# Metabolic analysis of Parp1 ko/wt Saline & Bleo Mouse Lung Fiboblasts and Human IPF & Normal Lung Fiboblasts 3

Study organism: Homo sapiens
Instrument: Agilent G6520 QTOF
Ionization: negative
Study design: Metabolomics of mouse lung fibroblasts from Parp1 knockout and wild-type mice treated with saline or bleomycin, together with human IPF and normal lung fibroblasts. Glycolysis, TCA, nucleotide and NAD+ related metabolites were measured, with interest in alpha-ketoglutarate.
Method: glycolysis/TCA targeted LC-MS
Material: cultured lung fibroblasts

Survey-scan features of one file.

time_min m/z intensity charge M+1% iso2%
29.10 314.903 5.8e2 - - -
29.10 195.032 5.8e2 - - -
29.10 339.026 4.8e2 - - -
29.12 234.924 1.1e3 - - -
29.12 281.250 1.1e3 - - -
29.12 279.232 5.3e2 - - -
29.13 276.929 5.8e2 - - -
29.13 828.986 5.2e2 - - -
29.13 357.932 5.2e2 - - -
29.13 351.219 4.8e2 - - -
29.13 234.002 4.7e2 - - -
29.15 248.041 8.3e2 - - -
29.17 272.884 5.9e2 - - -
29.17 897.022 5.0e2 - - -
29.18 269.247 6.5e2 - - -
29.18 982.293 5.8e2 - - -
29.18 212.926 4.8e2 - - -
29.20 271.156 6.9e2 - - -
29.20 156.945 5.4e2 - - -
29.20 136.891 5.4e2 - - -
29.20 211.068 5.2e2 - - -
29.22 325.016 8.3e2 - - -
29.22 225.079 6.1e2 - - -
29.22 151.052 5.3e2 - - -
29.23 121.033 8.2e2 - - -
29.23 286.099 5.4e2 - - -
29.23 211.934 5.1e2 - - -
29.25 129.090 6.5e2 - - -
29.25 259.919 6.3e2 - - -
29.25 249.159 5.1e2 - - -
29.28 255.823 6.0e2 - - -
29.28 365.030 4.7e2 - - -
29.30 339.031 7.4e2 - - -
29.30 351.224 4.7e2 - - -
29.32 417.075 7.0e2 - - -
29.32 225.077 5.5e2 - - -
29.32 236.176 5.3e2 - - -
29.32 276.935 4.7e2 - - -
29.33 728.995 1.1e3 - - -
29.33 116.967 7.2e2 - - -
